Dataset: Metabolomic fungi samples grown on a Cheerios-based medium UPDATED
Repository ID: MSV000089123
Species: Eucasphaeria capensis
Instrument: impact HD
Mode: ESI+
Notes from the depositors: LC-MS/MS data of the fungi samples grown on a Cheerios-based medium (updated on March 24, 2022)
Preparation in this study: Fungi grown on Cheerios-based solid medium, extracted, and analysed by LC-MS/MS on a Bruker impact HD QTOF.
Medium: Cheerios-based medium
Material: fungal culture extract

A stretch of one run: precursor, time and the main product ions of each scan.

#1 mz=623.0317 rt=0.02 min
Vs (above 50% of base peak): m/z 540.0078, 623.0311
S (20-50%): m/z 477.9891, 558.0151
M (5-20%): m/z 274.9297, 331.9559, 393.9730, 413.9755, 415.9730, 455.9876, 457.9876, 475.9935, 541.0072, 559.0237
W (below 5%): m/z 245.9377, 269.9360, 289.9406, 291.9402, 351.9639, 373.9652, 395.9677

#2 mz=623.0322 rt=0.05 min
Vs (above 50% of base peak): m/z 540.0041, 623.0322
S (20-50%): m/z 477.9896, 558.0160
M (5-20%): m/z 331.9544, 351.9602, 353.9532, 393.9691, 413.9774, 415.9736, 455.9872, 475.9966, 541.0062, 559.0193
W (below 5%): m/z 248.9846, 289.9432, 291.9415, 352.9460, 456.9870, 478.9780

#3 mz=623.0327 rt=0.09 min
Vs (above 50% of base peak): m/z 540.0063, 623.0304
S (20-50%): m/z 477.9888, 558.0160
M (5-20%): m/z 331.9546, 351.9619, 393.9695, 413.9752, 415.9716, 455.9874, 475.9933, 541.0081
W (below 5%): m/z 290.9239, 353.9581, 457.9844, 478.9915, 559.0198

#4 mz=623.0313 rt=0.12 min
Vs (above 50% of base peak): m/z 540.0059, 623.0311
S (20-50%): m/z 477.9883, 558.0168
M (5-20%): m/z 331.9557, 351.9604, 353.9519, 393.9706, 413.9771, 415.9735, 455.9834, 457.9773, 475.9954, 541.0086
W (below 5%): m/z 287.9508, 289.9474, 395.9664, 416.9566, 478.9945

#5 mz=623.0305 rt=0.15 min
Vs (above 50% of base peak): m/z 540.0046, 623.0321
S (20-50%): m/z 393.9706, 455.9882, 477.9897
M (5-20%): m/z 331.9486, 351.9565, 353.9590, 373.9662, 413.9742, 415.9724, 475.9920, 541.0118, 558.0180, 559.0162
W (below 5%): m/z 287.9486, 290.9229, 291.9395, 329.9602, 333.9525, 395.9700, 416.9504, 457.9861, 494.0090

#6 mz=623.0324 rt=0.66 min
Vs (above 50% of base peak): m/z 540.0061, 623.0325
S (20-50%): m/z 477.9886, 558.0181
M (5-20%): m/z 289.9437, 331.9529, 393.9710, 413.9811, 415.9729, 455.9877, 475.9936, 541.0060, 559.0207
W (below 5%): m/z 125.9902, 247.9311, 333.9455, 373.9642, 457.9821, 478.9875

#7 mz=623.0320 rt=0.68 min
Vs (above 50% of base peak): m/z 540.0056, 623.0306
S (20-50%): m/z 477.9885, 558.0173
M (5-20%): m/z 331.9536, 393.9714, 413.9784, 415.9749, 455.9865, 457.9827, 475.9973, 478.9776, 541.0078
W (below 5%): m/z 287.9520, 289.9464, 329.9508, 350.9461, 351.9584, 371.9683, 373.9657, 391.9790

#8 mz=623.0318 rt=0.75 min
Vs (above 50% of base peak): m/z 540.0066, 623.0334
S (20-50%): m/z 477.9920, 558.0150
M (5-20%): m/z 289.9424, 393.9718, 413.9723, 415.9723, 455.9874, 457.9812, 475.9951, 541.0074
W (below 5%): m/z 267.9449, 329.9586, 331.9533, 351.9608, 391.9764, 411.9836, 416.9560, 478.9926, 559.0223

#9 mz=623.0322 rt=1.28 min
Vs (above 50% of base peak): m/z 540.0039, 623.0305
S (20-50%): m/z 477.9902, 558.0140
M (5-20%): m/z 289.9471, 351.9623, 393.9739, 413.9760, 415.9740, 455.9870, 475.9941, 541.0027
W (below 5%): m/z 288.9321, 290.9258, 331.9553, 333.9516, 391.9718, 411.9753, 416.9599, 457.9862, 478.9963, 538.0085, 559.0198

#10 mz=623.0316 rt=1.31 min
Vs (above 50% of base peak): m/z 540.0074, 623.0316
S (20-50%): m/z 477.9901, 558.0169
M (5-20%): m/z 289.9453, 331.9498, 351.9680, 393.9734, 413.9754, 415.9763, 455.9858, 475.9979, 541.0095
W (below 5%): m/z 247.9363, 287.9500, 352.9478, 373.9661

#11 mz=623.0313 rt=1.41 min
Vs (above 50% of base peak): m/z 540.0076, 623.0330
S (20-50%): m/z 393.9713, 477.9895, 558.0156
M (5-20%): m/z 287.9471, 331.9522, 351.9638, 395.9650, 413.9767, 415.9756, 455.9875, 457.9797, 475.9955, 478.9926, 541.0099
W (below 5%): m/z 125.9911, 289.9450, 476.9964

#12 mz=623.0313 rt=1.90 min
Vs (above 50% of base peak): m/z 540.0062, 623.0329
S (20-50%): m/z 477.9903, 558.0164
M (5-20%): m/z 289.9418, 393.9685, 413.9757, 415.9721, 455.9880, 475.9896, 541.0063
W (below 5%): m/z 274.9356, 287.9478, 309.9504, 331.9552, 351.9603, 353.9603, 373.9622, 395.9638, 416.9699, 457.9841, 478.9886

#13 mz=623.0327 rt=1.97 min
Vs (above 50% of base peak): m/z 540.0055, 623.0311
S (20-50%): m/z 477.9861, 558.0179
M (5-20%): m/z 289.9443, 329.9642, 331.9529, 351.9606, 393.9702, 413.9762, 415.9732, 455.9852, 475.9906, 541.0092, 559.0165
W (below 5%): m/z 245.9362, 290.9272, 352.9424, 371.9693, 395.9731, 411.9859, 457.9733, 478.9831

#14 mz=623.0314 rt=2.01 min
Vs (above 50% of base peak): m/z 540.0073, 623.0335
S (20-50%): m/z 477.9899, 558.0172
M (5-20%): m/z 289.9488, 329.9595, 393.9702, 413.9731, 415.9731, 455.9875, 457.9821, 475.9973, 541.0121
W (below 5%): m/z 269.9414, 292.9263, 331.9522, 333.9576, 349.9720, 351.9703, 411.9825, 519.9978, 559.0327

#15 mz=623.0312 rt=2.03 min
Vs (above 50% of base peak): m/z 540.0057, 623.0313
S (20-50%): m/z 475.9908, 477.9894, 558.0126
M (5-20%): m/z 289.9432, 331.9570, 351.9617, 393.9719, 395.9667, 413.9760, 415.9698, 455.9842, 457.9850, 541.0088
W (below 5%): m/z 245.9374, 269.9391, 291.9366, 309.9460, 333.9480, 371.9677

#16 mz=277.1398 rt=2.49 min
Vs (above 50% of base peak): m/z 108.0449, 124.0874, 204.0454
S (20-50%): m/z 92.0502, 156.0115, 186.0338, 213.1145
M (5-20%): m/z 122.0726
W (below 5%): m/z 65.0389, 80.0502, 93.0569, 95.0614, 107.0577, 109.0461, 110.0601, 123.0793, 125.0922, 157.0163, 189.0570

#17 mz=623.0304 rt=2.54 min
Vs (above 50% of base peak): m/z 540.0074, 623.0326
S (20-50%): m/z 477.9888, 558.0157
M (5-20%): m/z 331.9522, 353.9539, 393.9675, 395.9670, 411.9767, 413.9771, 415.9720, 455.9881, 475.9930, 541.0036, 559.0231
W (below 5%): m/z 269.9340, 290.9294, 292.9235, 333.9497, 351.9606, 391.9736, 478.9909

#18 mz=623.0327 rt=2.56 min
Vs (above 50% of base peak): m/z 540.0058, 623.0312
S (20-50%): m/z 393.9702, 475.9913, 477.9909, 558.0162
M (5-20%): m/z 289.9419, 331.9525, 353.9523, 413.9768, 415.9731, 455.9929, 457.9800, 541.0082
W (below 5%): m/z 125.9922, 479.0200

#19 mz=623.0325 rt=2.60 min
Vs (above 50% of base peak): m/z 540.0060, 623.0327
S (20-50%): m/z 477.9914, 558.0176
M (5-20%): m/z 245.9370, 289.9462, 311.9534, 333.9507, 349.9659, 351.9608, 393.9728, 413.9771, 415.9741, 455.9876, 475.9973, 541.0062
W (below 5%): m/z 204.9733, 248.9200, 269.9351, 291.9398, 331.9573, 354.9464

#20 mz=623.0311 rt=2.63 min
Vs (above 50% of base peak): m/z 540.0050, 623.0300
S (20-50%): m/z 477.9880, 558.0135
M (5-20%): m/z 245.9403, 287.9478, 289.9440, 329.9574, 331.9548, 349.9709, 351.9594, 353.9573, 373.9639, 393.9723, 413.9727, 415.9699, 455.9908, 457.9832, 475.9957, 541.0148, 559.0244
W (below 5%): m/z 291.9378, 333.9453, 478.9774, 493.9995

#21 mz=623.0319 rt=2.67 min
Vs (above 50% of base peak): m/z 540.0054, 623.0336
S (20-50%): m/z 477.9885, 558.0229
M (5-20%): m/z 329.9601, 331.9547, 351.9622, 393.9706, 413.9764, 415.9679, 455.9895, 457.9827, 475.9960, 541.0089
W (below 5%): m/z 289.9415, 333.9503, 353.9601, 391.9812, 456.9912, 494.0062, 602.0126

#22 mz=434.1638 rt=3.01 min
Vs (above 50% of base peak): m/z 144.0477, 167.0341
S (20-50%): m/z 195.0288, 434.1620
M (5-20%): m/z 123.0405, 145.0500, 163.0410, 191.0703, 193.0499, 209.0802, 217.0469, 217.1255, 235.1031, 273.1150
W (below 5%): m/z 137.0594, 165.0526, 168.0392, 191.0360, 203.0360, 207.1025, 245.1163, 251.1236, 255.1038, 291.1187

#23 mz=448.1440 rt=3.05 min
Vs (above 50% of base peak): m/z 158.0279, 167.0337
S (20-50%): m/z 195.0294
M (5-20%): m/z 81.0738, 99.0816, 163.0411, 168.0419, 193.0513, 196.0334, 205.0490, 249.1190, 273.1123, 448.1483
W (below 5%): m/z 137.0953, 149.0579, 159.0331, 160.0203, 177.0878, 179.0375, 196.0787, 219.0667, 227.1054, 229.1296, 251.0853, 251.1243, 280.1312, 306.1337, 369.2460

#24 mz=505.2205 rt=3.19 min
Vs (above 50% of base peak): m/z 277.1548, 295.1661
S (20-50%): m/z 193.0517
M (5-20%): m/z 81.0697, 123.0419, 136.0701, 137.0261, 150.0937, 165.0574, 167.0342, 180.0677, 191.0322, 194.0517, 195.0312, 197.0815, 209.0771, 221.1220, 233.0809, 235.1017, 237.1088, 240.0840, 269.1403, 271.1183, 273.1172, 278.1600, 281.1398, 296.1701, 344.1882, 362.1989
W (below 5%): m/z 109.0628, 152.0718, 245.0762, 267.1237, 277.1099, 283.1083

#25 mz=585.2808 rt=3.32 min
Vs (above 50% of base peak): m/z 165.0691
S (20-50%): m/z 166.1591, 193.0497, 277.1212, 295.1633, 375.2305
M (5-20%): m/z 123.0454, 137.0592, 147.0601, 148.0426, 166.0836, 167.0696, 182.0818, 209.0844, 223.0988, 225.1093, 231.1072, 251.0877, 262.1448, 263.1279, 269.1350, 279.1263, 281.1364, 295.1224, 296.1579, 303.0327, 311.1476, 321.0471, 323.1499, 325.1637, 329.1563, 330.1607, 337.0372, 374.1613, 376.2251, 392.1799

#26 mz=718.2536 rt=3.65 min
Vs (above 50% of base peak): m/z 168.1025, 193.0509, 378.1558
S (20-50%): m/z 218.0858, 312.0522, 428.1402
M (5-20%): m/z 98.0966, 99.0806, 122.0945, 138.0226, 165.0560, 169.1043, 194.0527, 273.1127, 316.1549, 360.1439, 379.1597, 410.1266, 429.1425
W (below 5%): m/z 81.0718, 120.0102, 123.0426, 124.1115, 167.0349, 181.0813, 186.1148, 195.0286, 200.0753, 209.0810, 211.0659, 219.0871, 223.0049, 225.0229, 291.1228, 361.1484, 411.1292

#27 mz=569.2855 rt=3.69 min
Vs (above 50% of base peak): m/z 279.1709, 359.2336
S (20-50%): m/z 120.0807, 200.1434, 360.2379
M (5-20%): m/z 105.0697, 121.0850, 123.0419, 137.0569, 165.0555, 181.0870, 193.0517, 201.1476, 209.0807, 267.1227, 269.1373, 280.1755, 317.1871, 325.1630, 569.2890
W (below 5%): m/z 81.0714, 123.0837, 139.0775, 202.1625, 207.0704, 212.1636, 223.0978, 233.1631, 237.1068, 263.1282, 309.1292, 313.1647, 313.2261, 323.1479, 361.2441, 552.2611

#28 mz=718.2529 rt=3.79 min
Vs (above 50% of base peak): m/z 716.2947
S (20-50%): m/z 426.1788
M (5-20%): m/z 123.0417, 136.0623, 137.0560, 167.0322, 168.1023, 193.0500, 195.0280, 197.0784, 209.0798, 211.0986, 255.1214, 271.1175, 273.1151, 307.1506, 357.1340, 360.1470, 373.1252, 378.1580, 379.1578, 385.1902, 389.0749, 408.1629, 427.1772, 686.1933, 698.2758, 699.2875
W (below 5%): m/z 121.0664, 179.0694, 237.1089, 283.1177, 371.1674, 383.1686, 387.2016, 715.3894

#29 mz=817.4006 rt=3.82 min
Vs (above 50% of base peak): m/z 219.1501, 247.1443, 281.1503, 299.2126, 509.2644, 527.2878, 537.2625, 607.3514, 817.4009
S (20-50%): m/z 200.1438, 327.2089, 346.2126, 362.1978, 410.1988, 510.2679, 608.3515, 636.3284
M (5-20%): m/z 120.0806, 152.1444, 193.0502, 218.1530, 220.1535, 248.1503, 257.1642, 282.1571, 300.2175, 301.2178, 328.2112, 347.2152, 411.2017, 426.2774, 427.2804, 511.2748, 528.2869, 538.2657, 637.3316

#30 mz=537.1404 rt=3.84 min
Vs (above 50% of base peak): m/z 271.0249, 365.0670, 501.1212
S (20-50%): m/z 407.0754, 459.1084
M (5-20%): m/z 95.0498, 217.0893, 272.0266, 289.0334, 322.0460, 337.0718, 366.0691, 383.0754, 391.0835, 392.0579, 408.0841, 443.0766, 444.0831, 458.0989, 502.1215
W (below 5%): m/z 123.0413, 123.0841, 193.0838, 195.0991, 253.1078, 267.1188, 295.1479, 349.0735, 381.0558, 417.0627, 417.0969, 430.1046, 441.0988, 455.1094, 483.1111, 503.1266

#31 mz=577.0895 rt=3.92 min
Vs (above 50% of base peak): m/z 272.0682
S (20-50%): m/z 306.0304
M (5-20%): m/z 273.0721, 308.0284
W (below 5%): m/z 123.0421, 181.0829, 274.0740, 295.1541, 307.0351, 575.3058

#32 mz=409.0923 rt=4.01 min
Vs (above 50% of base peak): m/z 391.0822
S (20-50%): m/z 392.0851
M (5-20%): m/z 123.0417, 123.0803, 193.0486, 209.0815, 296.0333, 393.0977
W (below 5%): m/z 127.0776, 131.0696, 137.0546, 137.0979, 163.0735, 179.1056, 193.0826, 197.0727, 205.1188, 223.0956, 237.1118, 249.1050, 281.1335, 297.0388, 328.0239, 329.0251, 347.0459, 348.0690, 363.0517, 367.0795, 407.2443

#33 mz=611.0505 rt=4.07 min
Vs (above 50% of base peak): m/z 306.0291
S (20-50%): m/z 308.0263
M (5-20%): m/z 307.0316
W (below 5%): m/z 151.0396, 301.0736, 309.0281

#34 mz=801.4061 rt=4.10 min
Vs (above 50% of base peak): m/z 219.1505, 247.1460, 265.1555, 299.2132, 509.2657, 511.2892, 537.2611, 801.4058
S (20-50%): m/z 200.1452, 300.2152, 327.2061, 346.2135, 410.1977, 426.2748, 510.2703, 512.2930, 538.2606, 591.3550, 592.3598, 636.3296
M (5-20%): m/z 120.0806, 152.1438, 193.0506, 201.1480, 218.1564, 248.1474, 257.1650, 266.1576, 362.1989, 398.2798, 411.2033, 479.2122, 497.2218, 509.1579, 515.2310, 637.3299

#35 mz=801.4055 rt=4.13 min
Vs (above 50% of base peak): m/z 219.1500, 247.1447, 265.1560, 299.2123, 509.2648, 511.2915, 537.2601, 591.3536, 801.4048
S (20-50%): m/z 200.1440, 300.2167, 327.2073, 346.2127, 410.1974, 426.2747, 510.2674, 636.3279
M (5-20%): m/z 120.0810, 152.1432, 193.0512, 218.1535, 220.1520, 248.1476, 257.1649, 266.1579, 317.2245, 328.2103, 347.2173, 362.1960, 364.2249, 398.2805, 411.2043, 512.2943, 538.2631, 592.3578, 637.3318

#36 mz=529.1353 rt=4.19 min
Vs (above 50% of base peak): m/z 181.0503
S (20-50%): m/z 151.0395
M (5-20%): m/z 137.0598, 153.0553, 154.0628, 165.0560, 166.0277, 167.0331, 182.0541, 255.0667, 256.0718, 287.0905, 299.0560, 331.0825
W (below 5%): m/z 95.0510, 107.0494, 109.0654, 123.0432, 125.0612, 134.0392, 135.0529, 136.0750, 152.0428, 155.0680, 183.0286, 193.0525, 197.0800, 199.0563, 209.0788, 219.1524, 235.1466, 257.0484, 267.1213, 271.0622, 283.1387, 300.0610

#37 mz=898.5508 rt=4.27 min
Vs (above 50% of base peak): m/z 511.3253
S (20-50%): m/z 369.2491, 426.2732, 512.3279, 765.4909
M (5-20%): m/z 123.0427, 197.0831, 199.1454, 284.1970, 298.2135, 355.2351, 369.1937, 412.2584, 427.2767, 482.2999, 482.3383, 483.2612, 497.3055, 581.3641, 652.3461, 666.4233, 766.4753
W (below 5%): m/z 97.0632, 115.0744, 285.1369, 370.2592, 383.2656, 419.1947, 427.1897, 434.0407, 454.3048, 457.2016, 467.2161, 483.3311, 596.0808, 666.3564

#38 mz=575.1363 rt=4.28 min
Vs (above 50% of base peak): m/z 193.0507, 364.1549, 365.0841, 398.1595
S (20-50%): m/z 156.0115, 172.1120, 190.1237, 254.0855, 285.0211, 322.1459, 340.1546, 367.0824
M (5-20%): m/z 123.0423, 130.0640, 132.0820, 146.0592, 165.0547, 167.0364, 173.1203, 182.0294, 188.1072, 188.1432, 195.0285, 206.1176, 207.1248, 294.0764, 301.1187, 304.0320, 341.1598, 365.1568, 366.0868, 380.1484, 382.1637, 399.1613, 446.1283, 447.1292

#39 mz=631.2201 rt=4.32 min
Vs (above 50% of base peak): m/z 113.0424, 193.0502
S (20-50%): m/z 167.0346, 305.0860, 323.0967
M (5-20%): m/z 123.0425, 123.0800, 137.0600, 165.0533, 181.0862, 183.0609, 194.0553, 195.0275, 195.1018, 197.0792, 205.0526, 209.0788, 219.0669, 223.0956, 225.0223, 231.0645, 237.1120, 255.1228, 265.1029, 271.1003, 273.1151, 287.0741, 291.1243, 293.1363, 306.0886, 311.1455, 313.1641, 324.0968, 325.0918, 329.1579, 629.3503

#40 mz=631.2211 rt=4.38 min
Vs (above 50% of base peak): m/z 193.0502
S (20-50%): m/z 113.0414, 305.0837, 323.0945
M (5-20%): m/z 99.0459, 114.0465, 121.0623, 123.0416, 123.0813, 139.0748, 167.0320, 181.0873, 195.0294, 195.0978, 205.0486, 211.0952, 225.0210, 229.1229, 251.1250, 255.1182, 273.1145, 291.1217, 295.1453, 306.0874, 324.1035, 329.1594
W (below 5%): m/z 137.0977, 165.0877, 194.0506, 197.0804, 221.1190, 293.1301, 330.1588, 341.1070, 344.0278, 371.2188
